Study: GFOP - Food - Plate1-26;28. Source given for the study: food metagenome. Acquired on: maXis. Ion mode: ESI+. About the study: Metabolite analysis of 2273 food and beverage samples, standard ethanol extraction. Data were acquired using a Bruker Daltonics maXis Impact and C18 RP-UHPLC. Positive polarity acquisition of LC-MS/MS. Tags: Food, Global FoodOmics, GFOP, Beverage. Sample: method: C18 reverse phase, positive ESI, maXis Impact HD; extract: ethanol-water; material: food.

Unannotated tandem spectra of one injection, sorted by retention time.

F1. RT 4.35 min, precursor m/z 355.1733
135.1152 [6] / 191.0430 [5] / 201.0057 [5] / 219.0193 [7] / 237.0274 [9] /
261.0319 [5] / 279.0386 [12] / 355.1729 [100]

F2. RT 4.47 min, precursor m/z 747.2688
107.0838 [5] / 287.0617 [4] / 541.2203 [4] / 551.1589 [9] / 595.1441 [6] /
661.2726 [12] / 703.2791 [96] / 704.2833 [22] / 705.2852 [11] / 747.2692 [100]

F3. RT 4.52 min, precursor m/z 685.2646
129.0565 [40] / 175.1489 [100] / 193.1631 [31] / 261.0271 [48] / 279.0410 [44] /
287.0573 [93] / 541.2759 [35] / 622.0223 [32] / 629.1249 [86] / 630.1309 [35]

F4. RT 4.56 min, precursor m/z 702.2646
129.0516 [12] / 261.0316 [23] / 279.0396 [100] / 321.0486 [26] / 335.0641 [10] /
389.0468 [11] / 393.0687 [38] / 423.0778 [11] / 629.1215 [68] / 630.1276 [17]

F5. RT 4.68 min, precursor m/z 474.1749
158.9982 [7] / 201.0067 [12] / 219.0154 [21] / 237.0290 [44] / 255.0395 [7] /
261.0312 [23] / 279.0396 [100] / 280.0383 [9] / 321.0493 [17] / 389.0437 [11]

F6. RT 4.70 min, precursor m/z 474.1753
111.0419 [8] / 129.0548 [8] / 219.0179 [34] / 237.0276 [34] / 255.0381 [9] /
261.0286 [22] / 279.0391 [100] / 321.0488 [16] / 335.0610 [11] / 389.0411 [10]

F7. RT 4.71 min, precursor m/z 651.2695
129.0542 [16] / 261.0284 [17] / 272.0653 [100] / 279.0388 [94] / 337.1040 [34] /
393.0707 [50] / 483.1025 [70] / 484.1038 [19] / 543.1238 [37] / 651.2692 [84]

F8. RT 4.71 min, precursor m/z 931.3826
405.1019 [13] / 407.0926 [7] / 407.1230 [10] / 449.0888 [18] / 451.1073 [46] /
452.1071 [10] / 769.3243 [19] / 770.3236 [7] / 887.3759 [7] / 931.3764 [100]

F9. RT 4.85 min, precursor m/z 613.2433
219.0185 [10] / 237.0275 [14] / 261.0285 [22] / 271.2423 [8] / 279.0388 [100] /
280.0423 [8] / 321.0497 [24] / 335.0641 [13] / 389.0395 [26] / 467.0723 [11]

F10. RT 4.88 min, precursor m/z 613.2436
219.0202 [13] / 237.0262 [19] / 261.0277 [19] / 271.2451 [11] / 279.0392 [100] /
280.0411 [9] / 321.0486 [29] / 335.0656 [13] / 389.0383 [19] / 489.2512 [9]

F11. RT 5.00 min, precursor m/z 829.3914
146.0599 [6] / 250.1552 [100] / 251.1588 [14] / 293.1291 [6] / 310.1915 [10] /
338.1869 [14] / 356.1975 [15] / 474.2020 [7] / 723.3499 [8] / 829.3915 [44]

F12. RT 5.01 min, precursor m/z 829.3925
146.0601 [6] / 250.1550 [100] / 251.1575 [15] / 293.1281 [6] / 310.1914 [14] /
338.1865 [14] / 356.1982 [14] / 474.2023 [6] / 723.3506 [6] / 829.3910 [36]

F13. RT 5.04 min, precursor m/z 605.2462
85.0293 [8] / 219.0190 [9] / 237.0287 [17] / 261.0278 [17] / 279.0388 [100] /
280.0412 [9] / 321.0503 [27] / 335.0652 [10] / 389.0396 [23] / 467.0703 [10]

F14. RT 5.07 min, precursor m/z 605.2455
219.0169 [10] / 237.0293 [16] / 261.0286 [16] / 271.2433 [9] / 279.0391 [100] /
321.0515 [27] / 335.0670 [13] / 389.0391 [21] / 407.0500 [9] / 489.2520 [10]

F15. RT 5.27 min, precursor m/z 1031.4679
129.0556 [4] / 765.4056 [20] / 766.4094 [12] / 767.4099 [14] / 768.4282 [7] /
885.4188 [9] / 886.4080 [5] / 987.4803 [6] / 988.4934 [5] / 1031.4666 [100]

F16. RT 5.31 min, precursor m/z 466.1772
121.1001 [8] / 149.1322 [8] / 219.0190 [28] / 237.0292 [44] / 255.0400 [8] /
261.0291 [24] / 279.0396 [100] / 280.0427 [11] / 321.0475 [10] / 335.0640 [11]

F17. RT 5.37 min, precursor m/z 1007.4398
145.0494 [8] / 279.0416 [8] / 429.2635 [8] / 483.1025 [8] / 629.1254 [100] /
630.1296 [24] / 631.1289 [8] / 712.3509 [8] / 793.3788 [11] / 793.8801 [9]

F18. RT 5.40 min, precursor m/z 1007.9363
145.0503 [10] / 279.0388 [14] / 321.0480 [10] / 483.1015 [14] / 629.1226 [100] /
630.1274 [28] / 712.3482 [9] / 793.3831 [17] / 793.8771 [16] / 794.3715 [9]

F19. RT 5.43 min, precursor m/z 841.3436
145.0485 [17] / 149.0973 [14] / 277.1443 [31] / 279.0390 [31] / 295.1546 [13] /
321.0497 [11] / 393.0721 [21] / 483.1042 [15] / 629.1235 [100] / 630.1260 [24]

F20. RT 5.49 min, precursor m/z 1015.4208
105.0184 [26] / 127.0386 [28] / 145.0489 [45] / 213.0394 [15] / 231.0507 [40] /
249.0612 [100] / 250.0624 [10] / 393.1035 [13] / 411.1130 [27] / 497.1143 [10]

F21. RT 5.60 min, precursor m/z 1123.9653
129.0535 [6] / 135.1179 [5] / 249.0583 [6] / 271.2427 [6] / 393.0708 [5] /
413.2704 [5] / 431.2798 [14] / 629.1243 [100] / 630.1276 [21] / 631.1270 [10]

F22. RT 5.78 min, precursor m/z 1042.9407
129.0541 [9] / 163.1490 [8] / 271.2429 [7] / 279.0383 [8] / 431.2800 [11] /
483.1052 [8] / 613.1576 [25] / 614.1580 [6] / 629.1237 [100] / 630.1284 [23]

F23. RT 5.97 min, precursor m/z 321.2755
127.0701 [4] / 139.0732 [4] / 209.1514 [100] / 210.1545 [11] / 321.2794 [13]

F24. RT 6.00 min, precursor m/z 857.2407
105.0181 [34] / 109.0280 [12] / 127.0402 [35] / 145.0503 [44] / 159.0311 [11] /
213.0407 [26] / 231.0497 [30] / 249.0614 [100] / 273.0598 [10] / 479.1068 [10]

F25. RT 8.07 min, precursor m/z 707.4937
147.0441 [3] / 707.4935 [100]

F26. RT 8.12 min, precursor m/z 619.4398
331.9543 [10] / 393.9702 [18] / 413.9762 [14] / 415.9753 [13] / 455.9872 [18] /
475.9944 [18] / 477.9893 [41] / 540.0061 [97] / 558.0182 [29] / 619.4398 [100]

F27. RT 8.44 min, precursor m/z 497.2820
441.2234 [6] / 494.5676 [34] / 495.5691 [11] / 497.2846 [100]

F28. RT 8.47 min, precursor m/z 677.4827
184.0749 [10] / 337.1113 [4] / 365.1320 [5] / 677.4808 [100]

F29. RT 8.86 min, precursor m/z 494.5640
242.2820 [6] / 491.3756 [5] / 494.5671 [100]

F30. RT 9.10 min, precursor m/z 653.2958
337.1054 [20] / 338.1124 [8] / 503.2492 [5] / 521.2592 [4] / 565.2454 [100] /
566.2463 [42] / 567.2486 [10] / 607.2465 [8] / 608.2688 [7] / 653.2971 [54]

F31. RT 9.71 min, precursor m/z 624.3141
561.2871 [22] / 562.2902 [9] / 593.2780 [3] / 621.3083 [100] / 622.0281 [5] /
622.3114 [52]

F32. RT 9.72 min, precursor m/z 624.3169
461.2334 [2] / 561.2872 [25] / 562.2902 [11] / 563.2933 [2] / 593.2777 [4] /
621.3083 [100] / 622.0283 [6] / 622.3113 [51]

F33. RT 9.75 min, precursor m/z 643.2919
148.9972 [9] / 515.3691 [13] / 519.3655 [13] / 640.4110 [21] / 640.9165 [15] /
641.3929 [17] / 643.2905 [100]

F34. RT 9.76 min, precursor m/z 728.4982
183.0431 [17] / 337.2740 [10] / 552.5010 [15] / 599.5009 [66] / 600.5068 [22] /
601.5196 [100] / 602.5228 [42] / 603.5254 [17] / 725.5110 [10] / 728.4969 [84]

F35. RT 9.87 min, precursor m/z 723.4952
148.9983 [100] / 467.2515 [11] / 575.5040 [36] / 597.4853 [52] / 598.4894 [21] /
599.5024 [34] / 600.5065 [19] / 601.5181 [42] / 721.4737 [11] / 723.4922 [67]

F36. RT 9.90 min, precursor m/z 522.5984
270.3156 [2] / 522.5974 [100]

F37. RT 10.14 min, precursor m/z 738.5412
261.2223 [1] / 263.2365 [2] / 306.2783 [2] / 335.2560 [2] / 337.2759 [2] /
597.4879 [48] / 598.4918 [22] / 599.4932 [5] / 736.5325 [2] / 738.5496 [100]

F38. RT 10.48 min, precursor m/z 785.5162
87.0432 [2] / 124.9997 [3] / 184.0738 [95] / 185.0763 [4] / 475.2867 [3] /
599.4991 [5] / 601.5242 [3] / 707.4570 [2] / 762.5093 [3] / 785.5111 [100]

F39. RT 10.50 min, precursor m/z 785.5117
184.0731 [67] / 185.0762 [3] / 533.3292 [3] / 575.5027 [7] / 599.5012 [10] /
600.5049 [4] / 601.5176 [17] / 602.5224 [5] / 763.0004 [4] / 785.5131 [100]

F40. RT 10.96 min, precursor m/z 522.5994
521.3004 [3] / 522.5198 [4] / 522.5985 [100]

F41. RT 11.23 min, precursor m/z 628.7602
157.1206 [4] / 159.1189 [4] / 318.3158 [4] / 360.3296 [4] / 614.5229 [6] /
625.3080 [6] / 625.3911 [4] / 628.7618 [100]

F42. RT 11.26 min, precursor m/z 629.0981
563.3801 [4] / 629.0959 [100]

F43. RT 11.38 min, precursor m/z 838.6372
498.3151 [1] / 838.6396 [100]

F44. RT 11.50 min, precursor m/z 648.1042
337.1053 [12] / 380.2477 [3] / 632.0943 [3] / 632.4227 [3] / 648.1049 [100]

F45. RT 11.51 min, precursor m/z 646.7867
337.1064 [100] / 632.0822 [28] / 632.4189 [32] / 633.0883 [27]

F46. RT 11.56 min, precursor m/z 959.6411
87.0433 [4] / 175.1342 [4] / 591.3773 [3] / 823.5447 [3] / 957.6655 [6] /
959.6407 [100]

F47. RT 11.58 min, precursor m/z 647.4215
337.1028 [40] / 632.0942 [7] / 647.4212 [100]

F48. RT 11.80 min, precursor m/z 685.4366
685.4357 [100]

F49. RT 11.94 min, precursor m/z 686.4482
394.2368 [2] / 417.2493 [3] / 423.2672 [3] / 452.2817 [4] / 559.5188 [2] /
670.7765 [3] / 686.4479 [100]

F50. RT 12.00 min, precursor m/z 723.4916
148.9987 [100] / 575.5054 [20] / 576.5007 [10] / 577.5164 [9] / 597.4842 [58] /
598.4943 [22] / 599.5043 [19] / 685.4363 [21] / 721.4795 [19] / 723.4900 [58]

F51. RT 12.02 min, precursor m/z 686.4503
385.2433 [3] / 452.2937 [4] / 475.2902 [4] / 533.3300 [3] / 615.4964 [12] /
616.5010 [6] / 670.7791 [5] / 671.1251 [5] / 671.7918 [4] / 686.4517 [100]

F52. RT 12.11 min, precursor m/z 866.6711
866.4900 [1] / 866.6711 [100]

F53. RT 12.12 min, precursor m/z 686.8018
438.2928 [3] / 467.3035 [3] / 615.4963 [16] / 616.5015 [12] / 617.5015 [3] /
679.4664 [3] / 686.8013 [100]

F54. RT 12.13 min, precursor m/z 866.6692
863.4803 [2] / 866.6714 [100]

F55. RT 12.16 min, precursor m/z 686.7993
615.4977 [53] / 616.4998 [47] / 617.5094 [10] / 686.7994 [100]

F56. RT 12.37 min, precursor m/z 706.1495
705.4641 [22] / 705.8005 [31] / 706.1460 [88] / 706.2518 [4] / 706.4858 [100]

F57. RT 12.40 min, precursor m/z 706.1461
438.2947 [5] / 447.2938 [5] / 686.7979 [6] / 706.1508 [100]

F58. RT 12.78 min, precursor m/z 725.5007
148.9975 [100] / 167.0087 [12] / 575.5080 [18] / 597.4872 [56] / 598.4877 [16] /
599.4965 [13] / 685.4385 [16] / 722.4796 [11] / 723.4953 [68] / 725.4965 [75]
